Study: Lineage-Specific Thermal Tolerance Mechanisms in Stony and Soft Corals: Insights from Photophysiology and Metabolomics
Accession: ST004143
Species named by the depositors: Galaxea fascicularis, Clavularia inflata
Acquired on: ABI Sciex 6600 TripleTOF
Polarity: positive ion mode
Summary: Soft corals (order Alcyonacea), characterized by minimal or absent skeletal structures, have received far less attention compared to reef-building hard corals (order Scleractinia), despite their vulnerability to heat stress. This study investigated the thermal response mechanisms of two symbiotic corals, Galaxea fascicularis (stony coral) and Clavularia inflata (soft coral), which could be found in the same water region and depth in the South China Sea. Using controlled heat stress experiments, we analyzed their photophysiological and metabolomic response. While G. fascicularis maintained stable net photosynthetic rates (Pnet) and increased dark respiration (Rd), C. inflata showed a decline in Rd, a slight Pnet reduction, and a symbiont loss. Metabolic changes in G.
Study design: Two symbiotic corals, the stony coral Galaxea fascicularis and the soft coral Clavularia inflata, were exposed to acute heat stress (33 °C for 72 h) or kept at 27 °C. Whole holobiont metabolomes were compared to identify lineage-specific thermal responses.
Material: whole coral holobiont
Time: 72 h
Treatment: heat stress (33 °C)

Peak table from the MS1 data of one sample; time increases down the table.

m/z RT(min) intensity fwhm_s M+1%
262.981 5.19 1.2e6 14 -
88.076 5.20 9.3e6 7 -
100.051 5.20 3.9e6 10 -
70.065 5.20 2.5e6 9 -
103.087 5.20 1.6e6 4 -
143.082 5.21 1.0e7 3 8
289.139 5.21 5.0e6 3 9
161.082 5.21 2.1e6 48 -
204.105 5.21 7.8e5 3 -
160.090 5.22 8.2e6 7 -
99.055 5.22 5.9e6 48 -
101.071 5.22 5.2e6 38 -
97.076 5.22 4.8e6 18 -
124.087 5.22 4.0e6 73 -
196.133 5.22 3.4e6 5 -
160.111 5.22 1.4e6 6 -
183.113 5.22 7.9e5 3 -
126.077 5.23 7.8e6 11 -
98.071 5.23 7.0e6 20 -
122.071 5.23 6.4e6 36 8
96.056 5.23 4.3e6 17 -
112.062 5.23 4.2e6 6 -
161.094 5.23 3.2e6 4 -
203.103 5.23 1.9e6 20 -
126.066 5.23 1.4e6 52 -
151.098 5.23 8.2e5 7 -
420.149 5.23 8.1e5 3 -
83.060 5.24 8.6e6 7 -
124.024 5.24 7.1e6 25 -
212.128 5.24 6.1e6 5 11
165.058 5.24 6.0e6 3 14
100.051 5.24 3.9e6 3 -
150.077 5.24 2.0e6 12 -
114.066 5.24 1.6e6 12 -
247.004 5.24 1.3e6 13 -
201.123 5.24 1.3e6 6 -
97.040 5.24 1.2e6 45 -
140.093 5.24 1.1e6 40 -
154.061 5.24 1.1e6 42 -
115.050 5.24 1.1e6 24 -
159.067 5.24 1.0e6 6 -
151.035 5.24 1.0e6 5 -
336.165 5.24 8.9e5 5 -
204.087 5.24 8.6e5 5 -
88.051 5.24 7.9e5 3 -
114.091 5.25 8.8e6 29 -
108.056 5.25 4.0e6 23 -
111.067 5.25 3.7e6 34 -
160.046 5.25 1.4e6 11 -
144.066 5.25 1.3e6 7 -
127.062 5.25 1.1e6 37 -
172.087 5.25 9.7e5 8 -
160.104 5.26 8.3e6 7 -
178.108 5.26 4.9e6 4 -
84.081 5.26 2.7e6 6 -
192.102 5.26 1.9e6 4 -
322.990 5.26 1.6e6 13 -
85.051 5.26 1.2e6 9 -
170.118 5.26 9.1e5 3 -
168.088 5.26 8.9e5 7 -
239.139 5.28 9.3e6 4 13
120.102 5.28 2.5e6 33 -
256.154 5.28 1.8e6 4 -
214.108 5.28 1.1e6 8 -
163.073 5.28 1.1e6 6 -
125.071 5.29 1.2e7 5 -
200.128 5.29 4.9e6 3 -
225.123 5.29 3.4e6 4 -
184.072 5.29 1.9e6 3 -
126.022 5.29 1.6e6 13 -
189.123 5.29 1.5e6 3 -
158.071 5.29 1.0e6 7 -
141.102 5.29 9.8e5 7 -
227.104 5.29 8.5e5 6 -
324.239 5.29 8.4e5 7 -
186.089 5.30 7.5e6 3 -
102.091 5.30 5.6e6 4 -
163.110 5.30 4.2e6 4 -
154.074 5.30 2.0e6 3 -
218.150 5.30 1.7e6 3 -
101.079 5.31 8.7e6 3 11
83.060 5.31 7.2e6 6 -
224.059 5.31 2.8e6 3 -
355.204 5.31 1.9e6 9 45
140.082 5.31 1.4e6 10 -
180.113 5.31 8.8e5 18 -
215.104 5.31 8.6e5 17 -
159.121 5.31 8.0e5 8 -
217.118 5.31 8.0e5 7 -
198.053 5.32 3.8e6 7 -
184.058 5.32 2.6e6 11 -
329.058 5.32 1.8e6 5 -
150.103 5.32 1.1e6 35 -
190.045 5.33 8.3e6 6 -
228.072 5.33 7.9e6 13 16
228.054 5.33 4.7e6 3 -
409.014 5.33 2.7e6 5 -
415.625 5.33 1.8e6 3 -
198.112 5.33 1.7e6 4 -
218.139 5.33 1.3e6 3 -
148.097 5.33 1.3e6 4 -
685.183 5.33 1.2e6 3 -
404.635 5.33 1.1e6 3 77
625.242 5.34 1.1e7 3 50
474.176 5.34 1.1e7 4 15
147.078 5.34 8.9e6 7 -
647.224 5.34 8.3e6 3 45
502.149 5.34 8.1e6 3 52
499.180 5.34 8.1e6 4 -
230.082 5.34 6.8e6 3 -
480.181 5.34 6.4e6 4 28
329.102 5.34 5.8e6 5 -
500.176 5.34 5.2e6 3 32
641.220 5.34 5.0e6 3 46
496.143 5.34 4.8e6 3 40
351.083 5.34 4.8e6 5 -
480.166 5.34 4.5e6 3 -
72.081 5.34 3.7e6 10 -
481.170 5.34 3.1e6 3 -
663.200 5.34 3.1e6 3 37
80.050 5.34 3.0e6 10 -
208.100 5.34 2.8e6 4 -
502.164 5.34 2.5e6 3 -
438.128 5.34 2.4e6 4 -
514.156 5.34 2.2e6 3 -
482.167 5.34 2.2e6 3 -
184.095 5.34 1.9e6 3 -
396.646 5.34 1.6e6 3 -
149.027 5.34 1.6e6 3 -
512.123 5.34 1.6e6 4 -
370.128 5.34 1.4e6 4 -
101.073 5.34 1.4e6 5 -
354.151 5.34 1.4e6 3 -
303.155 5.35 4.0e6 4 -
422.151 5.35 3.1e6 3 -
333.166 5.35 1.8e6 3 -
397.147 5.35 1.4e6 3 -
407.636 5.35 1.3e6 3 -
539.176 5.35 1.3e6 3 -
123.092 5.35 1.1e6 43 -
605.174 5.35 1.1e6 3 -
198.149 5.35 9.6e5 5 -
220.061 5.35 8.2e5 7 -
123.067 5.36 1.4e6 3 -
301.139 5.36 1.3e6 4 -
96.081 5.36 1.0e6 16 -
133.076 5.36 1.0e6 23 -
213.113 5.36 9.0e5 28 -
118.086 5.37 7.5e6 9 -
258.149 5.37 3.7e6 4 -
244.049 5.37 3.3e6 11 -
98.060 5.37 3.1e6 21 -
146.067 5.37 2.5e6 4 -
233.113 5.37 1.2e6 5 -
127.087 5.37 1.1e6 36 -
169.067 5.37 9.7e5 12 -
216.124 5.37 8.1e5 15 -
146.075 5.39 1.2e7 8 -
132.077 5.39 7.8e6 4 -
164.128 5.39 3.7e6 25 -
177.076 5.39 3.1e6 38 -
100.080 5.39 2.1e6 10 -
86.060 5.39 1.8e6 28 -
201.087 5.39 1.6e6 26 -
266.031 5.39 1.5e6 15 -
230.069 5.39 1.2e6 15 -
170.118 5.39 8.8e5 9 -
222.134 5.39 7.8e5 4 -
196.133 5.40 8.3e6 4 13
274.105 5.40 3.2e6 4 -
254.161 5.40 2.0e6 7 -
298.137 5.40 1.8e6 5 -
113.060 5.40 1.8e6 29 -
171.063 5.40 1.3e6 3 -
168.077 5.40 1.3e6 5 -
199.098 5.40 1.2e6 30 -
106.086 5.40 1.2e6 10 -
309.100 5.40 9.8e5 6 -
149.089 5.40 9.1e5 8 -
190.107 5.41 4.1e6 15 -
183.062 5.41 3.6e6 5 -
276.155 5.41 2.2e6 4 -
340.123 5.41 1.0e6 3 -
147.067 5.41 8.5e5 16 -
137.071 5.41 8.5e5 19 -
194.118 5.42 8.8e6 7 -
250.054 5.42 2.9e6 14 -
182.092 5.42 1.7e6 18 -
146.075 5.43 9.3e6 5 -
201.123 5.43 2.1e6 5 -
186.112 5.43 1.4e6 5 -
110.060 5.43 1.1e6 37 -
142.050 5.43 8.9e5 6 -
139.062 5.43 8.5e5 26 -
156.102 5.44 4.0e6 4 -
202.108 5.44 1.7e6 39 -
177.066 5.44 1.1e6 34 -
76.076 5.44 9.1e5 5 -
126.077 5.45 8.2e6 7 -
83.060 5.45 7.9e6 13 -
291.130 5.45 5.7e6 9 15
160.088 5.45 5.6e6 9 -
117.066 5.45 3.3e6 5 -
562.374 5.45 1.6e6 6 -
297.185 5.45 1.5e6 6 -
219.098 5.45 1.4e6 13 -
191.093 5.45 9.0e5 6 -
190.098 5.45 8.3e5 8 -
184.087 5.45 7.9e5 15 -
131.082 5.46 4.0e6 10 -
207.068 5.46 2.5e6 3 -
306.155 5.46 2.3e6 3 -
160.133 5.46 2.3e6 3 -
377.138 5.46 2.3e6 9 -
100.112 5.46 1.6e6 19 -
272.036 5.46 1.4e6 11 -
142.086 5.46 1.3e6 18 -
173.128 5.46 1.1e6 5 -
163.073 5.46 8.7e5 17 -
156.077 5.46 8.2e5 17 -
74.097 5.46 8.2e5 28 -
408.043 5.46 8.2e5 11 -
110.071 5.47 5.7e6 6 -
214.144 5.47 2.2e6 7 -
164.093 5.47 2.1e6 43 -
186.035 5.47 1.7e6 4 -
291.166 5.47 1.5e6 5 -
153.102 5.47 1.1e6 11 -
177.114 5.47 1.0e6 38 -
206.139 5.47 9.4e5 9 -
178.098 5.47 8.5e5 30 -
97.076 5.49 4.2e6 23 -
196.097 5.49 1.8e6 4 -
183.076 5.49 1.7e6 6 -
164.082 5.49 1.3e6 25 -
112.051 5.49 1.0e6 12 -
208.118 5.49 9.6e5 15 -
198.103 5.49 9.1e5 14 -
202.072 5.49 8.8e5 7 -
189.088 5.49 7.9e5 12 -
117.055 5.50 1.3e7 4 -
177.126 5.50 8.0e6 3 -
85.028 5.50 7.7e6 4 -
171.113 5.50 4.0e6 11 -
292.114 5.50 2.9e6 6 -
181.097 5.50 1.9e6 7 -
71.050 5.50 1.3e6 3 -
179.093 5.50 8.5e5 18 -
143.082 5.51 8.6e6 3 -
175.108 5.51 3.0e6 5 -
136.087 5.51 1.9e6 29 -
141.066 5.51 1.7e6 5 -
138.066 5.51 1.7e6 36 -
186.077 5.51 1.4e6 17 -
252.144 5.51 1.3e6 5 -
73.076 5.51 1.1e6 40 -
322.990 5.51 8.8e5 10 -
151.098 5.51 7.9e5 16 -
151.073 5.51 7.9e5 18 -
104.071 5.52 3.1e6 4 -
173.092 5.52 2.8e6 5 -
103.050 5.52 1.3e6 25 -
100.039 5.52 8.9e5 8 -
141.005 5.52 8.4e5 15 -
136.062 5.53 1.3e6 16 -
259.129 5.53 1.0e6 4 -
172.133 5.54 7.5e6 5 11
111.055 5.54 3.2e6 27 -
135.067 5.54 2.5e6 26 -
232.110 5.54 1.9e6 5 -
102.066 5.54 1.5e6 19 -
127.073 5.54 1.4e6 38 -
365.105 5.55 1.2e7 3 13
126.077 5.55 8.2e6 5 5
131.082 5.55 4.7e6 4 -
96.056 5.55 4.3e6 23 -
212.139 5.55 3.7e6 5 -
245.113 5.55 3.1e6 5 -
234.121 5.55 2.2e6 3 -
175.098 5.55 2.0e6 12 -
237.079 5.55 1.1e6 5 -
158.071 5.55 1.0e6 24 -
247.004 5.55 9.1e5 11 -
204.087 5.55 8.6e5 15 -
130.061 5.55 8.0e5 19 -
381.079 5.56 3.4e6 3 -
99.067 5.56 1.7e6 28 -
75.055 5.56 1.3e6 21 -
172.084 5.56 1.2e6 4 -
159.067 5.56 9.8e5 27 -
153.066 5.56 8.2e5 7 -
160.088 5.57 4.2e6 7 -
129.066 5.57 2.6e6 5 -
230.114 5.57 1.7e6 4 -
91.050 5.57 1.3e6 6 -
124.039 5.57 8.3e5 13 -
288.131 5.58 6.7e6 3 -
108.056 5.58 3.5e6 7 -
163.098 5.58 2.3e6 52 -
188.128 5.58 1.7e6 16 -
145.108 5.58 1.6e6 6 -
137.082 5.58 1.5e6 20 -
186.100 5.58 1.0e6 3 -
151.035 5.58 9.4e5 5 -
165.114 5.58 8.5e5 36 -
144.077 5.58 8.3e5 9 -
128.082 5.58 8.1e5 12 -
83.061 5.60 8.3e6 7 -
110.071 5.60 5.4e6 30 -
134.071 5.60 2.7e6 36 -
341.110 5.60 2.6e6 3 -
244.142 5.60 2.4e6 4 -
243.098 5.60 2.2e6 3 -
75.789 5.60 1.7e6 4 -
173.082 5.60 1.6e6 29 -
199.108 5.60 1.4e6 5 -
172.097 5.60 9.6e5 5 -
190.097 5.60 8.2e5 9 -
180.102 5.60 7.8e5 6 -
170.118 5.61 1.3e7 4 9
113.071 5.61 2.6e6 27 -
295.153 5.61 1.9e6 7 -
221.993 5.61 1.6e6 5 -
139.098 5.61 1.0e6 37 -
131.082 5.62 5.1e6 11 8
102.091 5.62 3.9e6 9 -
112.062 5.62 3.7e6 9 -
131.129 5.62 3.3e6 18 -
208.100 5.62 1.3e6 3 -
392.906 5.62 9.3e5 12 -
172.087 5.62 7.9e5 7 -
186.112 5.63 3.4e6 9 -
217.155 5.63 2.0e6 4 -
187.144 5.63 1.4e6 5 -
256.106 5.64 1.1e7 3 -
627.154 5.64 6.6e6 3 22
201.123 5.64 4.8e6 3 -
160.089 5.64 3.1e6 14 -
258.104 5.64 1.1e6 3 -
562.374 5.64 1.0e6 3 -
168.102 5.64 9.7e5 5 -
198.112 5.65 7.2e6 4 9
109.076 5.65 2.4e6 39 -
200.032 5.65 1.9e6 13 -
200.051 5.65 1.4e6 12 -
182.118 5.66 4.0e6 5 11
550.677 5.66 1.3e6 7 -
228.123 5.66 1.1e6 5 -
110.084 5.66 9.1e5 3 -
468.731 5.66 9.0e5 7 -
176.092 5.67 6.7e6 5 8
314.788 5.67 5.9e6 8 -
452.700 5.67 4.2e6 7 -
590.612 5.67 2.1e6 7 26
510.665 5.67 1.3e6 7 -
606.643 5.67 1.0e6 7 -
370.754 5.68 3.9e6 8 -
508.667 5.68 2.2e6 6 -
96.928 5.68 2.1e6 7 -
454.698 5.68 2.0e6 8 -
104.071 5.68 1.5e6 5 -
293.105 5.68 9.2e5 14 -
414.762 5.68 9.1e5 7 -
136.940 5.68 8.2e5 5 -
289.139 5.70 5.8e6 5 15
232.110 5.70 5.1e6 5 17
372.752 5.70 1.8e6 8 -
646.579 5.70 9.4e5 7 -
132.077 5.71 4.6e6 4 -
177.087 5.71 3.9e6 4 -
316.785 5.71 2.7e6 8 -
412.765 5.71 1.9e6 9 -
215.139 5.71 1.0e6 4 -
135.048 5.72 7.6e6 3 9
210.112 5.72 1.4e6 6 -
180.872 5.72 8.7e5 11 -
182.058 5.73 2.3e6 4 -
197.129 5.73 1.9e6 5 -
436.726 5.73 1.0e6 11 -
204.042 5.73 9.2e5 3 -
121.089 5.74 8.0e6 4 11
167.083 5.74 4.2e6 3 -
217.118 5.74 3.0e6 4 -
148.076 5.74 2.4e6 4 -
120.081 5.74 2.3e6 4 -
90.055 5.74 9.5e5 7 -
201.113 5.74 9.4e5 16 -
128.071 5.75 3.4e6 6 -
167.082 5.75 2.9e6 2 -
376.929 5.75 2.2e6 15 18
200.128 5.75 1.3e6 16 -
354.780 5.75 9.7e5 13 -
118.086 5.76 6.9e6 6 -
82.065 5.76 4.7e6 7 -
184.133 5.76 2.8e6 5 -
199.056 5.76 1.4e6 13 -
298.814 5.76 9.7e5 13 -
234.134 5.76 9.4e5 5 -
357.142 5.76 8.2e5 13 -
226.119 5.77 4.3e6 3 -
